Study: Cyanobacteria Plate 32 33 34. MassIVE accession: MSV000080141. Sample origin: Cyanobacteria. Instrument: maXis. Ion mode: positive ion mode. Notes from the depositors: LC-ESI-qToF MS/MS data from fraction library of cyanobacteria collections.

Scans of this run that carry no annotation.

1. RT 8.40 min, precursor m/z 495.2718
{495.2727:1.000, 493.3197:0.052, 383.1395:0.044, 373.2329:0.042, 251.1178:0.029, 228.1467:0.055, 157.0360:0.027, 121.0638:0.030, 95.0856:0.031}

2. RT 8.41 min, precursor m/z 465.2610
{465.2622:1.000, 463.3177:0.036, 450.3824:0.043, 449.3809:0.127, 423.2884:0.039, 315.2896:0.058, 161.1158:0.029, 133.0952:0.026}

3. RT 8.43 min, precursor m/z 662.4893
{662.4876:1.000, 582.4170:0.069, 399.2118:0.068, 355.2226:0.112, 349.2164:0.053}

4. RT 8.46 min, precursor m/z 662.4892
{662.4902:1.000, 660.4514:0.061, 659.3452:0.049, 420.3457:0.064, 399.2156:0.053, 291.1870:0.070}

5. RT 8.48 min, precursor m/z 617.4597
{617.4594:1.000, 615.3919:0.034, 614.5214:0.038, 351.2292:0.071, 145.1002:0.048}

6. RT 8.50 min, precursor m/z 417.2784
{417.2787:1.000, 322.1852:0.059, 321.1837:0.109, 318.2407:0.057, 317.2270:0.049, 303.1714:0.050, 240.1561:0.055, 215.1447:0.063, 213.1275:0.130, 201.1241:0.054, 200.0927:0.087, 195.0796:0.052, 189.1313:0.086, 183.1194:0.046, 183.0793:0.067, 173.1292:0.062, 161.1305:0.039, 161.1006:0.058, 97.0980:0.079}

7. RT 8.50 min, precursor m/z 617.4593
{617.4596:1.000, 614.4335:0.047, 540.0116:0.034, 450.2764:0.049, 399.2095:0.043, 313.1866:0.035, 184.0905:0.032, 136.0824:0.036}

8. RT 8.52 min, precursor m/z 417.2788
{417.2792:1.000, 415.2715:0.031, 401.2948:0.046, 322.1866:0.033, 321.1838:0.108, 254.1135:0.032, 253.1210:0.034, 248.1724:0.034, 247.1142:0.038, 241.1954:0.046, 241.1599:0.061, 225.0854:0.034, 217.1566:0.042, 213.1274:0.064, 211.1175:0.031, 189.1272:0.065, 169.0984:0.035, 159.1190:0.036, 147.0827:0.082, 145.1048:0.032, 131.0876:0.039, 105.0689:0.074}

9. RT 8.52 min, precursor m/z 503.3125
{503.3120:1.000, 420.2832:0.075, 419.2820:0.133, 225.0882:0.052, 177.1290:0.050, 149.0588:0.071}

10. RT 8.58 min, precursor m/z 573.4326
{573.4347:1.000, 571.3852:0.069, 570.3104:0.053, 149.0959:0.058}

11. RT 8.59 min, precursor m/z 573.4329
{573.4322:1.000, 571.3500:0.026, 345.1773:0.039, 315.1819:0.026, 147.1217:0.030, 133.1037:0.048}

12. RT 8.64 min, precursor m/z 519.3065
{519.3062:1.000, 517.4018:0.040, 517.3516:0.099, 517.2527:0.029, 516.3941:0.066, 516.3541:0.032, 480.3587:0.043, 479.3128:0.040, 478.3361:0.034, 477.3242:0.032, 475.2729:0.157, 474.2744:0.276, 473.2721:0.034, 459.2449:0.046, 445.2375:0.036, 444.2603:0.040, 424.2158:0.042, 423.2144:0.121, 415.2806:0.038, 414.2352:0.038, 392.1929:0.040, 391.1874:0.074, 390.1801:0.049, 378.1791:0.033, 290.1449:0.031, 272.1393:0.048, 256.1436:0.060, 240.1071:0.046, 121.1003:0.030}

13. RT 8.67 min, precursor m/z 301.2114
{301.2113:0.688, 299.3174:0.062, 298.3171:0.024, 277.2644:0.049, 276.2609:0.184, 275.2597:0.078, 259.2538:0.124, 258.2507:1.000, 257.2479:0.183, 241.2437:0.040, 240.2397:0.128, 239.2334:0.107, 238.2220:0.021, 222.2326:0.032, 195.1759:0.022, 174.1545:0.042, 145.1251:0.020, 138.1354:0.043, 135.1156:0.032, 111.1180:0.021, 95.0855:0.043}

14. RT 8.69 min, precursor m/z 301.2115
{301.2116:0.775, 299.3139:0.045, 299.2075:0.036, 283.2064:0.037, 277.2690:0.040, 276.2609:0.347, 275.2589:0.056, 260.2499:0.031, 259.2555:0.135, 258.2513:1.000, 257.2469:0.213, 240.2415:0.136, 239.2374:0.028, 209.1306:0.024, 196.1777:0.033, 187.1652:0.024, 181.1559:0.034, 147.1199:0.024, 130.0936:0.036, 124.1169:0.041, 103.0747:0.026}

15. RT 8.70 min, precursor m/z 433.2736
{433.2740:1.000, 431.3725:0.047, 415.2591:0.041, 372.2050:0.055, 358.3097:0.468, 337.1781:0.167, 331.1821:0.112, 309.1820:0.087, 241.1042:0.044, 231.1360:0.255, 227.0977:0.043, 216.1467:0.068, 215.1425:0.108, 176.9543:0.041, 163.0803:0.049, 151.9386:0.076, 143.0824:0.049, 135.0780:0.047, 133.9276:0.052, 131.0842:0.045, 122.0950:0.094, 121.0607:0.044, 119.0892:0.044, 105.0698:0.269}

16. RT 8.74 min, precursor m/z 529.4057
{529.4058:1.000, 527.4204:0.035, 489.2961:0.080, 271.2628:0.038, 157.1027:0.031}

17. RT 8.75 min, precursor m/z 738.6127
{738.6178:0.205, 735.5900:0.039, 735.4821:0.045, 735.4291:0.027, 501.4024:0.050, 500.3932:0.147, 475.3829:0.041, 474.3751:0.077, 433.2996:0.037, 422.3271:0.035, 382.2981:0.038, 381.2965:0.295, 381.2379:0.033, 380.2920:1.000, 379.3120:0.032, 379.2797:0.041, 375.2333:0.029, 357.2383:0.036, 301.2086:0.048, 293.1358:0.032, 256.2135:0.029, 253.1880:0.033, 236.1489:0.048, 219.0997:0.039, 200.1267:0.040, 189.1284:0.025, 184.0704:0.106}

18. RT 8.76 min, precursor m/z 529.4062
{529.4055:1.000, 489.2951:0.022, 241.1205:0.040, 200.1199:0.025, 155.0847:0.025, 135.0764:0.036}

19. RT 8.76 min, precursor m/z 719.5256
{719.5273:1.000, 717.4571:0.125, 717.4028:0.055, 716.4295:0.039, 715.5804:0.056, 715.4474:0.051, 631.5164:0.065, 523.3083:0.036, 484.3981:0.067, 483.2745:0.044, 482.3828:0.041, 463.3479:0.057, 455.2790:0.039, 431.2799:0.052, 423.2821:0.048, 393.2921:0.057, 391.2787:0.035, 374.2470:0.049, 373.2406:0.070, 361.2295:0.051, 359.3153:0.049, 359.2072:0.050, 358.3103:0.038, 323.2212:0.032, 275.1841:0.032, 269.1861:0.044, 199.1543:0.051, 173.1319:0.043, 165.1260:0.052, 159.1236:0.053, 149.0240:0.056, 133.0991:0.048}

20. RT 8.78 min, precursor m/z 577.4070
{577.4075:1.000, 575.5034:0.044, 575.3978:0.072, 574.4352:0.154, 560.4130:0.055, 559.4038:0.071, 477.2606:0.069, 476.3059:0.081, 475.3010:0.314, 433.2914:0.048, 405.2573:0.059, 365.3462:0.047, 364.2235:0.050, 363.2185:0.076, 323.1611:0.043, 311.2930:0.115, 307.1859:0.042, 294.1365:0.061, 293.1373:0.071, 292.1966:0.196, 291.1936:0.400, 235.1340:0.059, 233.1162:0.086, 221.1112:0.107, 207.0958:0.064, 121.1007:0.063, 111.1156:0.112, 95.0832:0.074}

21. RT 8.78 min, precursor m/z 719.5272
{719.5275:1.000, 717.4523:0.043, 717.3734:0.041, 716.5827:0.043, 716.4743:0.056, 716.4203:0.033, 715.5837:0.043, 644.5643:0.027, 635.3481:0.029, 631.5184:0.042, 549.4846:0.053, 515.2606:0.026, 484.3990:0.069, 405.1941:0.029, 392.3208:0.028, 392.2906:0.048, 391.2771:0.029, 391.2466:0.048, 389.3040:0.041, 381.2995:0.033, 380.2944:0.026, 377.2482:0.025, 373.2378:0.039, 358.3050:0.045, 329.2087:0.043, 303.1996:0.026, 285.1858:0.029, 243.1401:0.029, 184.0704:0.043, 133.1071:0.027, 121.0987:0.046}

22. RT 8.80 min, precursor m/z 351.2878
{351.2863:1.000, 349.3101:0.071, 349.2721:0.053, 333.2731:0.059, 304.2697:0.163, 303.2652:0.277, 302.2575:0.088, 282.3182:0.051, 196.1379:0.050, 143.0824:0.064}

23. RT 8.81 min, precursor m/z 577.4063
{577.4067:1.000, 575.4346:0.082, 575.3632:0.076, 574.4361:0.122, 561.5543:0.117, 560.4052:0.062, 477.2604:0.072, 476.3029:0.140, 475.3030:0.510, 363.2151:0.062, 307.1796:0.063, 292.1956:0.249, 291.1945:0.467, 210.0778:0.057, 207.1009:0.076, 149.1315:0.081, 137.1358:0.086, 135.0828:0.144, 121.1068:0.053, 105.0732:0.059}

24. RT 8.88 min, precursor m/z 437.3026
{437.3018:1.000, 435.2951:0.055, 434.3712:0.031, 434.3034:0.065, 417.2761:0.038, 397.2650:0.053, 383.3356:0.052, 359.3275:0.067, 358.3147:0.041, 233.1888:0.041, 219.1750:0.067, 213.1620:0.034, 203.1796:0.041, 191.1782:0.032, 185.1303:0.031, 173.1299:0.041, 145.0993:0.060, 137.0984:0.053, 105.0697:0.133}

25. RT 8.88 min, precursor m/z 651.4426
{651.4444:1.000, 649.4214:0.074, 649.3600:0.040, 550.3439:0.038, 549.3383:0.109, 508.3289:0.042, 476.3290:0.038, 461.3863:0.048, 435.2373:0.043, 423.2360:0.081, 365.2320:0.066, 363.2256:0.038, 351.2099:0.046, 346.3081:0.050, 335.1449:0.051, 327.2231:0.070, 326.3286:0.070, 325.3288:0.405, 324.3251:0.401, 323.1469:0.053, 321.1563:0.045, 316.2931:0.039, 315.2892:0.052, 309.2071:0.043, 307.1536:0.071, 295.1545:0.105, 291.1910:0.053, 264.1325:0.052, 263.1238:0.107, 224.1332:0.050, 223.1292:0.052, 211.0560:0.047, 183.2099:0.044, 183.0972:0.038, 175.1280:0.044, 170.1553:0.044}

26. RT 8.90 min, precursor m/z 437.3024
{437.3030:1.000, 435.3341:0.073, 435.3033:0.158, 421.3454:0.056, 419.3722:0.059, 418.2783:0.080, 417.2761:0.170, 359.3106:0.067, 358.3124:0.061, 322.1948:0.152, 321.1844:0.231, 233.1517:0.117, 219.1716:0.162, 217.1595:0.049, 167.9930:0.091, 163.1515:0.070, 149.1303:0.062, 137.1306:0.050, 135.1182:0.050, 135.0782:0.069, 125.0590:0.053, 107.0866:0.049}

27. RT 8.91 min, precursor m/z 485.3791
{485.3795:1.000, 483.3404:0.083, 441.3894:0.026, 418.2815:0.032, 417.2739:0.049, 392.1931:0.023, 322.1831:0.026, 257.2488:0.032, 233.1580:0.034, 230.1128:0.039, 172.0972:0.034}

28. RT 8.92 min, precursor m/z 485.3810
{485.3804:1.000, 483.3429:0.057, 482.3564:0.021, 467.3289:0.025, 418.2792:0.025, 322.1880:0.049, 321.1810:0.039, 260.0694:0.025, 257.2467:0.025, 254.0984:0.024, 247.1610:0.030, 221.1240:0.021, 172.0960:0.022, 159.1128:0.020, 155.0816:0.020}

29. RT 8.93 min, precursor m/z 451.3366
{449.3023:0.105, 448.3111:0.069, 437.3078:0.059, 433.3317:0.063, 433.2688:0.126, 418.2805:0.071, 417.2753:0.062, 291.1936:0.202, 233.1555:0.049, 208.1367:0.055, 208.1002:0.136, 207.0989:1.000, 201.1266:0.079, 150.0959:0.081, 149.0917:0.179}

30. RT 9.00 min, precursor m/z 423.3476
{423.3419:1.000, 421.3235:0.116, 421.2732:0.047, 407.3655:0.077, 390.3777:0.068, 346.3085:0.074, 283.2433:0.074, 269.2163:0.069, 259.2056:0.077, 257.2222:0.069, 229.1882:0.070, 219.1792:0.077, 207.1722:0.046, 205.1923:0.087, 187.1538:0.046, 173.1030:0.050, 165.0891:0.058, 163.1523:0.048, 161.1284:0.047, 147.1145:0.071, 130.1619:0.052, 123.1177:0.051, 117.0680:0.053, 107.0863:0.075, 95.0849:0.046}

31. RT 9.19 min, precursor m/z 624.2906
{624.2897:1.000, 622.0280:0.913, 609.4952:0.087, 606.2731:0.099, 605.2755:0.207, 577.2786:0.084, 574.2523:0.081, 573.2479:0.215, 564.2772:0.117, 563.2588:0.069, 546.2564:0.188, 545.2544:0.504, 540.0074:0.164, 536.2754:0.092, 535.2690:0.213, 517.2142:0.066, 513.2337:0.063, 505.2130:0.066, 504.2442:0.071, 503.2439:0.088, 500.2220:0.089, 499.2053:0.133, 478.2314:0.065, 477.2328:0.104, 476.2292:0.076, 475.9974:0.090, 475.2142:0.097, 459.2126:0.081, 458.2336:0.063, 421.2409:0.083, 407.2173:0.095, 393.9660:0.063, 373.9633:0.076, 331.9554:0.061, 313.1467:0.063, 271.2634:0.063}

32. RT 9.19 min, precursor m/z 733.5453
{733.5433:1.000, 731.6097:0.071, 731.4414:0.196, 730.4365:0.314, 729.5846:0.122, 729.4355:0.103, 702.4042:0.066, 701.3971:0.054, 616.3818:0.054, 547.3342:0.065, 459.2298:0.083, 451.3257:0.078, 423.3481:0.077, 355.1845:0.056, 309.2774:0.059, 301.1812:0.058, 272.1001:0.075, 233.1507:0.096, 229.1553:0.128, 184.0721:0.369, 173.1164:0.089}

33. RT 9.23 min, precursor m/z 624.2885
{624.2916:0.831, 622.4781:0.078, 622.0314:0.893, 621.5478:0.077, 609.5002:0.094, 607.2841:0.087, 606.2770:0.141, 605.2756:0.166, 574.2493:0.195, 573.2487:0.377, 565.2759:0.119, 564.2731:0.112, 563.2614:0.088, 558.0120:0.082, 547.2652:0.111, 546.2599:0.287, 545.2538:1.000, 540.0046:0.152, 535.2657:0.140, 508.2900:0.081, 504.2427:0.085, 503.2368:0.109, 500.2183:0.104, 485.2299:0.085, 477.9850:0.075, 477.2321:0.123, 476.2131:0.085, 475.9874:0.131, 459.2150:0.163, 450.2753:0.080, 430.2159:0.107, 422.2478:0.093, 415.9656:0.102, 407.2257:0.076, 289.9462:0.074, 133.0832:0.083}

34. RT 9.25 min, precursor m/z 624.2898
{624.2885:0.607, 622.0305:0.423, 609.4909:0.069, 606.2784:0.120, 605.2759:0.319, 591.2524:0.056, 574.2523:0.114, 573.2479:0.415, 564.2715:0.125, 546.2568:0.352, 545.2535:1.000, 540.0094:0.062, 535.2687:0.155, 531.2421:0.057, 518.2520:0.056, 513.2290:0.093, 507.2368:0.049, 504.2388:0.051, 503.2429:0.068, 500.2181:0.059, 499.2153:0.069, 489.2269:0.052, 487.2122:0.060, 486.2304:0.066, 485.2324:0.096, 477.2298:0.109, 476.2206:0.058, 475.2125:0.050, 472.2252:0.061, 460.2244:0.054, 459.2152:0.128, 423.2442:0.050, 422.2379:0.051, 421.2400:0.059, 300.3007:0.046, 299.2937:0.062}

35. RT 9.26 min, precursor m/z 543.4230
{543.4246:1.000, 247.1683:0.106}

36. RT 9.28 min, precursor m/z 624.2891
{624.2900:0.465, 622.0283:1.000, 606.2778:0.094, 605.2757:0.229, 595.2908:0.075, 591.2602:0.065, 574.2526:0.141, 573.2485:0.244, 564.2703:0.094, 563.2696:0.079, 560.2421:0.063, 546.3271:0.091, 546.2541:0.178, 545.2529:0.434, 540.9993:0.051, 540.0042:0.084, 536.2830:0.052, 514.2255:0.067, 504.2629:0.061, 499.2128:0.054, 493.4044:0.060, 485.2305:0.059, 478.2287:0.067, 477.9873:0.085, 477.2343:0.052, 475.2067:0.054, 473.3936:0.056, 473.2362:0.052, 459.2118:0.065, 422.2451:0.099, 407.2261:0.062, 393.9647:0.089, 351.9554:0.052, 333.9507:0.061, 265.1678:0.076, 127.1472:0.073}

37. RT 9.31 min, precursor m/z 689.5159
{689.5175:1.000, 687.5212:0.046, 687.4295:0.095, 686.5654:0.085, 448.3714:0.047, 385.2383:0.059, 357.2434:0.261, 341.2314:0.049, 259.1672:0.065, 255.2096:0.085, 253.1915:0.056, 233.1826:0.074, 232.1366:0.047, 173.1314:0.146, 133.0992:0.088}

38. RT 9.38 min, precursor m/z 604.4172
{604.4176:1.000, 602.4647:0.017, 601.4615:0.032, 460.3108:0.017, 459.3177:0.032, 431.2748:0.024, 285.1585:0.026, 282.1688:0.020, 238.1447:0.028, 201.1651:0.018, 200.1605:0.042, 179.1303:0.019, 156.1437:0.017, 135.0436:0.023, 105.0719:0.019}

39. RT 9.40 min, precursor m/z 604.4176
{604.4185:1.000, 601.4604:0.024, 585.4352:0.015, 398.2538:0.013, 310.1880:0.021, 309.1460:0.015, 289.1746:0.018, 266.1720:0.029, 255.1430:0.017, 151.1308:0.014, 135.0448:0.040}

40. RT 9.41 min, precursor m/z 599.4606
{599.4664:0.137, 597.4014:0.061, 584.4437:0.055, 583.4421:0.133, 582.4399:0.379, 459.3323:0.049, 201.1693:0.173, 200.1642:1.000, 144.0997:0.068, 135.0464:0.085, 131.0909:0.088}
